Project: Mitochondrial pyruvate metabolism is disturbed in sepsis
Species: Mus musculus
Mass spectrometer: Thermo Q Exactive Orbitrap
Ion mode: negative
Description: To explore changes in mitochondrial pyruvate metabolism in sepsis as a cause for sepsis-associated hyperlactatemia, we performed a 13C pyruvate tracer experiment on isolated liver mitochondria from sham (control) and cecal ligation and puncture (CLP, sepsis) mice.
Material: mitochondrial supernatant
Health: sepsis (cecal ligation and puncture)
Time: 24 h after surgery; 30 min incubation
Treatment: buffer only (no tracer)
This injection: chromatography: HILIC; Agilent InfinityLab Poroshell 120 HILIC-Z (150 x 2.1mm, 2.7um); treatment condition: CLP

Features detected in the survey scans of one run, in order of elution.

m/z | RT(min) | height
842.589 | 33.90 | 2.7e6
764.523 | 33.90 | 1.4e6
471.380 | 33.91 | 3.8e5
468.453 | 33.93 | 8.5e5
528.474 | 33.94 | 2.9e6
843.593 | 33.94 | 1.5e6
815.561 | 33.95 | 6.9e5
542.453 | 33.98 | 5.9e5
226.144 | 34.02 | 7.3e6
210.059 | 34.02 | 4.4e5
147.030 | 34.02 | 4.2e5
556.470 | 34.03 | 4.7e5
627.499 | 34.04 | 4.0e5
408.347 | 34.04 | 3.9e5
738.506 | 34.06 | 1.8e6
212.081 | 34.12 | 4.1e5
75.009 | 34.13 | 1.6e6
594.485 | 34.14 | 5.0e5
213.078 | 34.15 | 7.5e6
579.494 | 34.16 | 6.5e5
147.030 | 34.16 | 4.9e5
226.144 | 34.17 | 8.0e6
578.490 | 34.20 | 1.8e6
85.029 | 34.23 | 7.5e5
141.019 | 34.24 | 5.2e5
139.040 | 34.25 | 3.0e5
130.944 | 34.26 | 7.1e6
158.119 | 34.29 | 4.7e6
212.080 | 34.29 | 3.7e5
145.014 | 34.29 | 3.4e5
187.097 | 34.29 | 3.0e5
87.009 | 34.30 | 2.9e6
129.019 | 34.30 | 6.5e5
188.093 | 34.30 | 4.1e5
244.154 | 34.30 | 3.3e5
130.944 | 34.31 | 8.3e6
103.040 | 34.31 | 3.5e6
145.087 | 34.31 | 5.4e5
202.108 | 34.32 | 7.1e5
240.124 | 34.36 | 3.0e5
